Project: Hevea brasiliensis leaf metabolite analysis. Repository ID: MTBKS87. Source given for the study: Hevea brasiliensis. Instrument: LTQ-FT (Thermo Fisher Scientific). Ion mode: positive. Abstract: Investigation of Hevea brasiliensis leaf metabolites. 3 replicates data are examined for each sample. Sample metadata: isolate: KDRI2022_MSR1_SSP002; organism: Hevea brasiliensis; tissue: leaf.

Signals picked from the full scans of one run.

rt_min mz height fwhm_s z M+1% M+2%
31.83 617.148 1.7e4 11 1 24 -
31.83 1073.377 1.7e4 11 1 76 -
31.83 303.050 1.6e4 9 - - -
31.83 731.161 1.6e4 9 - - -
31.83 951.160 1.2e4 8 - - -
31.83 716.125 1.1e4 8 - - -
31.83 232.548 1.1e4 6 - - -
31.83 232.552 7.5e3 9 2 49 -
31.83 232.553 6.8e3 6 - - -
31.83 612.290 5.4e3 49 - - -
31.83 484.070 5.1e3 8 - - -
31.86 549.055 2.6e4 8 1 28 -
31.86 555.072 1.8e4 9 - - -
31.86 243.543 1.7e4 11 - - -
31.86 929.200 1.6e4 6 - - -
31.86 243.538 1.4e4 11 - - -
31.86 378.040 1.3e4 91 - - -
31.86 491.336 1.3e4 34 - - -
31.86 304.634 1.1e4 16 - - -
31.86 951.121 1.1e4 8 1 36 -
31.86 540.947 1.1e4 20 - - -
31.86 293.049 1.0e4 13 2 33 -
31.86 1042.462 9.2e3 11 2 110 -
31.86 293.053 8.7e3 15 - - -
31.86 243.545 8.5e3 6 - - -
31.86 1013.151 8.3e3 6 - - -
31.86 382.029 6.8e3 9 - - -
31.86 595.142 5.9e3 9 - - -
31.86 232.551 5.8e3 9 - - -
31.86 309.004 5.5e3 18 - - -
31.86 559.179 5.4e3 23 - - -
31.86 303.044 5.4e3 8 - - -
31.86 405.450 5.1e3 8 - - -
31.86 623.060 5.0e3 8 - - -
31.86 266.233 5.0e3 15 - - -
31.86 541.282 4.8e3 20 3 67 -
31.86 554.223 4.7e3 10 - - -
31.88 553.929 6.0e3 15 - - -
31.88 579.270 4.2e3 52 - - -
31.91 298.189 4.0e3 45 - - -
31.91 551.352 3.7e3 12 - - -
31.94 647.231 1.5e4 12 1 37 -
31.94 304.641 1.4e4 9 2 60 -
31.94 642.276 1.3e4 9 - - -
31.94 607.239 1.3e4 9 1 35 -
31.94 649.247 1.1e4 10 - - -
31.94 405.208 8.2e3 25 2 32 -
31.94 305.136 7.3e3 33 - - -
31.94 405.459 7.2e3 9 - - -
31.94 644.292 7.1e3 7 - - -
31.94 405.447 5.4e3 36 - - -
31.94 570.255 4.1e3 7 - - -
31.97 236.184 1.7e4 18 - - -
31.97 208.039 6.5e3 9 - - -
31.97 415.198 5.2e3 12 - - -
31.97 359.744 4.2e3 33 - - -
31.97 492.339 3.7e3 13 - - -
32.00 271.188 2.3e4 13 - - -
32.03 405.458 7.7e3 6 - - -
32.03 311.001 6.1e3 8 - - -
32.05 847.301 3.8e3 10 - - -
32.13 545.200 1.3e4 10 - - -
32.13 540.244 1.1e4 13 1 26 -
32.13 523.218 5.4e3 10 - - -
32.16 304.643 1.3e4 10 2 59 -
32.16 625.276 1.2e4 169 - - -
32.16 470.357 1.0e4 35 - - -
32.16 304.635 9.9e3 23 2 41 -
32.16 405.208 8.1e3 22 2 45 -
32.16 208.039 7.2e3 32 - - -
32.16 405.459 6.8e3 48 - - -
32.16 266.233 6.6e3 18 - - -
32.16 415.447 6.0e3 8 - - -
32.19 377.032 8.0e3 302 - - -
32.19 405.196 7.1e3 37 - - -
32.19 309.004 6.5e3 18 - - -
32.19 815.992 5.3e3 23 - - -
32.19 272.191 4.0e3 16 - - -
32.21 553.262 1.5e4 55 3 84 -
32.21 309.991 1.1e4 122 - - -
32.21 405.447 7.1e3 18 - - -
32.21 819.987 3.8e3 15 - - -
32.24 415.448 4.3e3 8 - - -
32.27 249.206 9.5e3 26 - - -
32.29 817.291 5.2e3 10 - - -
32.29 818.969 4.7e3 8 - - -
32.29 272.192 3.7e3 12 - - -
32.32 667.298 7.1e3 8 - - -
32.32 625.226 6.9e3 15 - - -
32.32 541.281 6.5e3 16 - - -
32.32 608.267 4.5e3 87 - - -
32.35 379.039 2.3e4 7 - - -
32.35 589.190 4.2e3 24 - - -
32.37 1123.726 3.8e3 59 - - -
32.41 308.567 8.1e3 5 - - -
32.41 811.906 7.3e3 15 - - -
32.41 573.173 4.8e3 13 - - -
32.43 596.159 2.3e4 5 - - -
32.43 297.576 1.3e4 9 - - -
32.43 405.208 8.5e3 22 - - -
32.43 399.131 6.4e3 14 - - -
32.43 337.570 5.8e3 15 - - -
32.43 399.137 5.1e3 11 - - -
32.43 635.165 4.8e3 11 - - -
32.43 701.101 4.6e3 13 - - -
32.43 568.218 4.2e3 17 - - -
32.46 308.574 2.5e4 13 - - -
32.46 597.218 2.4e4 11 1 41 -
32.46 1189.326 2.3e4 6 1 53 -
32.46 614.245 2.0e4 9 - - -
32.46 297.583 1.7e4 11 2 35 -
32.46 308.567 1.5e4 8 - - -
32.46 1203.440 1.4e4 9 - - -
32.46 639.131 1.2e4 9 - - -
32.46 685.136 1.2e4 12 - - -
32.46 337.566 1.1e4 13 2 32 -
32.46 449.108 1.0e4 9 - - -
32.46 297.581 9.5e3 9 - - -
32.46 308.578 8.5e3 9 - - -
32.46 1107.998 8.3e3 8 - - -
32.46 371.149 8.2e3 13 - - -
32.46 633.315 8.0e3 9 - - -
32.46 287.055 7.9e3 8 - - -
32.46 309.004 7.1e3 13 - - -
32.46 297.573 6.8e3 6 - - -
32.46 266.233 6.6e3 30 - - -
32.46 415.449 5.9e3 19 - - -
32.46 597.195 3.8e3 11 - - -
32.49 298.085 1.2e4 11 - - -
32.49 297.586 1.1e4 12 2 53 -
32.49 298.078 9.3e3 8 - - -
32.49 1227.272 7.4e3 10 - - -
32.49 249.206 6.9e3 18 - - -
32.49 405.196 6.8e3 13 2 38 -
32.49 679.088 5.2e3 9 - - -
32.53 812.421 6.2e3 68 - - -
32.53 393.189 5.5e3 12 - - -
32.53 308.570 3.8e3 8 - - -
32.56 235.183 1.0e4 12 - - -
32.60 304.641 1.4e4 19 - - -
32.60 304.634 9.9e3 29 - - -
32.60 641.221 6.3e3 15 - - -
32.60 405.447 6.0e3 34 - - -
32.60 811.877 3.9e3 121 - - -
32.63 469.354 2.4e4 45 - - -
32.63 595.214 9.5e3 8 1 57 -
32.63 208.039 7.2e3 24 - - -
32.63 309.004 6.7e3 13 - - -
32.63 810.439 5.9e3 86 - - -
32.63 562.342 5.8e3 193 - - -
32.63 553.930 5.7e3 25 - - -
32.63 816.942 4.0e3 36 - - -
32.63 298.189 3.8e3 44 - - -
32.66 382.029 8.0e3 37 - - -
32.66 405.208 7.5e3 28 - - -
32.66 541.281 7.1e3 19 - - -
32.66 539.578 4.1e3 15 - - -
32.69 540.244 2.4e4 15 1 34 -
32.69 1124.649 9.0e3 40 - - -
32.69 501.230 6.3e3 9 - - -
32.69 493.207 5.9e3 9 - - -
32.69 665.244 4.3e3 11 - - -
32.69 545.192 3.9e3 11 - - -
32.69 540.237 3.7e3 7 - - -
32.72 545.180 5.4e3 11 - - -
32.72 555.223 4.2e3 17 - - -
32.72 301.599 4.1e3 9 - - -
32.74 321.104 1.1e4 7 - - -
32.74 415.198 6.1e3 33 - - -
32.74 311.992 4.4e3 19 - - -
32.74 341.136 4.3e3 17 - - -
32.78 538.221 1.9e4 12 - - -
32.78 538.209 1.6e4 10 - - -
32.78 605.155 1.3e4 12 - - -
32.78 595.215 1.3e4 11 - - -
32.78 570.255 1.1e4 12 - - -
32.78 814.972 5.3e3 27 - - -
32.78 229.141 3.8e3 47 - - -
32.81 575.210 1.5e4 10 - - -
32.81 304.641 1.2e4 43 - - -
32.81 341.138 1.2e4 8 - - -
32.81 304.636 7.4e3 12 - - -
32.81 1129.476 6.6e3 10 - - -
32.81 611.171 5.5e3 12 - - -
32.81 271.592 5.0e3 12 - - -
32.81 269.109 4.3e3 10 - - -
32.84 647.159 1.8e4 11 - - -
32.84 659.231 1.4e4 9 - - -
32.84 619.239 8.6e3 9 - - -
32.84 553.261 8.5e3 8 - - -
32.84 625.167 6.5e3 13 - - -
32.84 401.157 5.6e3 8 - - -
32.84 625.151 5.3e3 9 - - -
32.88 399.141 1.0e4 8 - - -
32.91 573.085 1.4e4 11 - - -
32.91 654.276 8.2e3 11 - - -
32.91 844.458 3.9e3 47 - - -
32.94 665.282 5.5e3 7 - - -
32.94 399.131 5.1e3 12 - - -
32.97 311.001 5.7e3 16 - - -
32.99 540.947 1.6e4 61 - - -
32.99 553.262 1.4e4 15 3 92 -
32.99 266.233 6.6e3 18 - - -
32.99 538.285 5.3e3 11 - - -
32.99 559.179 4.4e3 10 - - -
32.99 626.279 3.7e3 18 - - -
33.02 236.184 1.3e4 10 - - -
33.05 573.194 5.0e3 11 - - -
33.07 595.215 1.1e4 6 - - -
33.07 590.260 7.2e3 11 - - -
33.07 309.004 6.5e3 19 - - -
33.07 533.201 6.2e3 21 - - -
33.07 208.039 5.5e3 10 - - -
33.07 568.239 4.1e3 11 - - -
33.07 553.930 3.7e3 22 - - -
33.10 379.039 2.2e4 14 - - -
33.10 405.208 6.5e3 24 - - -
33.10 405.459 5.5e3 24 - - -
33.10 405.447 5.3e3 45 - - -
33.10 608.267 5.0e3 37 - - -
33.18 665.176 1.9e4 13 - - -
33.18 401.160 1.6e4 8 - - -
33.18 301.596 1.0e4 11 - - -
33.18 301.603 1.0e4 11 - - -
33.18 1124.650 1.0e4 24 - - -
33.18 299.125 9.2e3 13 - - -
33.18 419.158 7.7e3 13 - - -
33.18 419.166 7.6e3 13 - - -
33.18 299.119 7.1e3 9 - - -
33.18 311.001 5.2e3 16 - - -
33.18 401.149 3.8e3 9 - - -
33.21 598.241 2.6e4 13 - - -
33.21 598.225 1.8e4 14 1 34 -
33.21 1183.420 8.0e3 8 - - -
33.21 539.638 5.6e3 13 - - -
33.21 600.196 5.1e3 8 - - -
33.21 598.263 5.1e3 9 - - -
33.25 208.039 6.4e3 14 - - -
33.31 271.188 2.3e4 35 - - -
33.31 605.221 1.0e4 13 - - -
33.31 689.280 1.0e4 9 - - -
33.31 667.288 9.5e3 11 - - -
33.31 600.266 9.4e3 11 - - -
33.31 540.244 8.6e3 16 - - -
33.31 667.268 7.3e3 5 - - -
33.31 545.200 7.1e3 12 - - -
33.31 812.418 5.2e3 27 - - -
33.34 469.353 2.1e4 12 - - -
33.34 491.336 8.1e3 66 - - -
33.34 311.001 4.6e3 8 - - -
33.37 595.215 1.1e4 7 - - -
33.37 393.189 5.4e3 10 - - -
33.37 821.892 4.6e3 24 - - -
33.42 570.827 5.3e3 18 - - -
33.45 503.191 1.5e4 16 - - -
33.45 543.184 1.5e4 18 1 32 -
33.45 579.270 4.0e3 26 - - -
33.45 415.198 4.0e3 13 - - -
33.45 821.863 3.7e3 45 - - -
33.48 538.229 2.0e4 18 - - -
33.48 311.995 1.4e4 14 - - -
33.48 573.195 1.0e4 8 - - -
33.48 304.635 8.3e3 15 - - -
33.48 811.903 5.3e3 39 - - -
33.48 355.172 5.1e3 11 - - -
33.48 405.450 4.4e3 13 - - -
33.53 355.173 8.7e3 9 - - -
33.53 405.459 6.0e3 19 - - -
33.53 266.233 4.9e3 11 - - -
33.53 568.240 4.6e3 8 - - -
33.56 729.276 2.6e4 8 1 35 -
33.56 769.268 1.8e4 8 1 39 -
33.56 816.987 1.7e4 94 - - -
33.56 304.641 1.5e4 21 - - -
33.56 764.314 1.4e4 8 1 48 -
33.56 304.634 9.9e3 6 - - -
33.56 249.206 9.0e3 25 - - -
33.56 818.984 8.8e3 83 - - -
33.56 405.208 7.8e3 27 2 36 -
33.56 805.292 4.8e3 19 - - -
33.56 820.980 4.2e3 16 - - -
33.56 631.263 3.6e3 15 - - -
33.58 271.189 1.4e4 8 - - -
33.61 539.535 4.3e3 8 - - -
33.61 821.390 3.9e3 26 - - -
33.64 431.189 4.8e3 6 - - -
33.66 271.188 1.9e4 14 1 25 -
33.66 485.206 5.7e3 8 - - -
33.69 394.191 6.9e3 5 - - -
33.74 609.294 2.2e4 53 - - -
33.74 311.995 1.7e4 34 1 13 -
33.74 381.036 1.3e4 12 - - -
33.74 843.456 1.3e4 19 1 41 -
33.74 305.142 7.7e3 41 - - -
33.74 541.282 7.5e3 15 - - -
33.74 810.439 7.0e3 49 - - -
33.74 311.001 6.6e3 20 - - -
33.74 405.447 5.9e3 17 - - -
33.74 266.233 5.9e3 8 - - -
33.74 553.930 5.6e3 58 - - -
33.74 659.198 4.8e3 9 - - -
33.74 203.096 4.0e3 55 - - -
33.76 371.197 1.8e4 9 1 22 -
33.76 388.229 1.1e4 11 - - -
33.76 979.481 7.1e3 9 - - -
33.76 456.163 6.0e3 8 - - -
33.76 405.459 5.7e3 19 - - -
33.76 579.270 4.5e3 17 - - -
33.76 609.304 3.8e3 43 - - -
33.79 393.184 2.6e4 9 - - -
33.79 763.389 2.3e4 8 1 44 -
33.79 461.176 1.5e4 8 - - -
33.79 388.223 1.4e4 9 - - -
33.79 371.203 1.2e4 9 - - -
33.79 843.438 5.5e3 14 - - -
33.79 763.349 4.8e3 11 - - -
33.81 393.194 1.1e4 9 1 25 -
33.81 718.254 9.3e3 9 - - -
33.81 741.407 7.7e3 6 - - -
33.81 996.017 7.2e3 11 - - -
33.81 388.239 4.9e3 11 - - -
33.81 734.303 4.8e3 17 - - -
33.81 529.163 4.8e3 8 - - -
33.84 607.216 1.7e4 11 1 46 -
33.84 602.260 5.1e3 8 - - -
33.84 585.233 4.1e3 9 - - -
33.86 415.198 7.2e3 15 - - -
33.86 309.004 5.6e3 6 - - -
33.92 304.635 7.8e3 21 - - -
33.92 766.330 6.4e3 13 - - -
33.92 739.258 5.1e3 17 - - -
33.92 814.973 4.5e3 41 1 46 -
33.95 771.285 8.2e3 23 - - -
33.95 729.263 7.7e3 13 - - -
33.95 538.228 5.8e3 10 - - -
33.95 816.942 4.2e3 62 - - -
33.97 379.039 2.4e4 8 - - -
33.97 271.188 1.9e4 16 - - -
33.97 814.989 1.7e4 75 - - -
33.97 769.254 1.2e4 11 1 40 -
33.97 393.120 1.0e4 8 - - -
33.97 729.241 9.1e3 10 1 30 -
33.97 769.229 8.7e3 8 1 32 -
33.97 764.299 8.3e3 10 1 67 -
33.97 764.275 7.8e3 10 - - -
33.97 405.459 7.3e3 13 - - -
33.97 415.449 4.7e3 22 - - -
33.97 413.633 4.5e3 7 - - -
34.00 655.237 1.6e4 14 1 49 -
34.00 540.947 1.3e4 10 - - -
34.00 553.596 1.0e4 38 - - -
34.00 567.223 9.3e3 8 - - -
34.00 208.039 7.2e3 30 - - -
34.00 543.184 7.0e3 7 - - -
34.00 309.004 6.3e3 16 - - -
34.00 450.109 6.0e3 9 - - -
34.00 820.980 4.2e3 27 - - -
34.03 598.250 1.3e4 12 - - -
34.06 650.281 6.5e3 12 - - -
34.06 449.115 4.3e3 11 - - -
34.06 814.945 4.2e3 95 - - -
34.09 603.206 1.3e4 13 - - -
34.09 449.103 1.2e4 13 - - -
34.09 449.094 1.2e4 11 1 35 -
34.09 471.084 1.0e4 9 - - -
34.09 471.075 8.2e3 13 - - -
34.09 419.170 4.5e3 13 - - -
34.12 794.324 2.2e4 9 1 31 -
34.12 759.287 2.1e4 9 1 49 -
34.12 799.279 2.0e4 11 1 39 -
34.12 271.188 1.8e4 20 - - -
34.12 405.207 7.0e3 12 - - -
34.12 266.233 6.6e3 19 - - -
34.12 405.196 6.5e3 31 - - -
34.12 533.061 6.3e3 9 - - -
34.12 551.352 4.5e3 17 - - -
34.12 799.264 3.7e3 11 - - -
34.16 249.206 7.1e3 21 - - -
34.16 311.001 6.5e3 14 - - -
34.16 794.310 4.6e3 12 - - -
34.18 484.312 9.6e3 7 - - -
34.18 815.992 7.3e3 12 - - -
34.18 817.990 5.9e3 45 - - -
34.18 570.827 5.2e3 36 - - -
34.18 611.278 4.6e3 31 - - -
34.21 405.459 6.4e3 22 - - -
34.21 816.970 6.0e3 30 - - -
34.23 812.993 6.7e3 62 - - -
34.26 540.947 1.5e4 36 - - -
34.26 304.641 1.4e4 33 - - -
34.26 647.232 1.0e4 8 - - -
34.26 734.303 8.6e3 6 - - -
34.26 739.258 8.6e3 8 - - -
34.26 405.447 6.0e3 36 - - -
34.26 266.233 5.1e3 8 - - -
34.26 625.248 3.9e3 8 - - -
34.29 382.029 5.5e3 13 - - -
34.31 688.243 4.8e3 8 - - -
34.31 818.414 3.7e3 19 - - -
34.34 539.537 4.7e3 16 - - -
